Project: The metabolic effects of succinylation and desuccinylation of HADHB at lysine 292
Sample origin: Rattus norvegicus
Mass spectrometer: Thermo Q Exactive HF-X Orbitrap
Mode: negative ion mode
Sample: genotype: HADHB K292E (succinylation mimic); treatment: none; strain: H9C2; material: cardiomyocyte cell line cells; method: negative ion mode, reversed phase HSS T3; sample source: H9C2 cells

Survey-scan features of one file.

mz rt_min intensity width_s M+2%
267.0899 4.67 6.1e5 6 -
101.0194 4.67 6.0e5 11 -
108.9008 4.67 4.8e5 12 -
302.1434 4.68 5.4e6 6 -
177.0550 4.68 4.4e6 6 -
133.0647 4.68 9.4e5 9 -
172.0967 4.68 6.5e5 12 -
193.0842 4.68 6.2e5 8 -
191.0553 4.68 6.0e5 4 -
231.0581 4.68 5.6e5 8 -
120.0370 4.69 2.6e6 111 -
219.1054 4.69 2.5e6 5 -
160.8413 4.69 1.0e6 34 -
180.9884 4.69 6.3e5 11 -
156.0659 4.69 5.9e5 11 -
95.0239 4.69 5.2e5 15 -
137.0345 4.70 5.8e6 6 8
431.0691 4.70 2.9e6 5 -
241.2164 4.70 1.6e6 121 -
369.0654 4.70 1.5e6 3 -
255.1227 4.70 1.5e6 5 -
256.9943 4.70 1.1e6 11 -
231.1232 4.70 9.0e5 10 -
371.0640 4.70 6.3e5 7 -
93.0334 4.70 5.2e5 21 -
160.8917 4.70 4.7e5 10 -
157.0123 4.70 4.2e5 3 -
168.0297 4.72 3.3e6 6 -
415.0929 4.72 2.9e6 5 -
391.0492 4.72 1.9e6 6 -
211.1328 4.72 1.7e6 7 -
229.0608 4.72 1.7e6 10 -
139.1116 4.72 1.6e6 8 -
117.0336 4.72 1.3e6 6 -
453.0481 4.72 9.9e5 5 -
516.2459 4.72 9.4e5 4 -
127.1117 4.72 8.1e5 9 -
427.0237 4.72 5.4e5 10 -
133.0494 4.72 4.5e5 6 -
211.0427 4.73 1.2e6 4 -
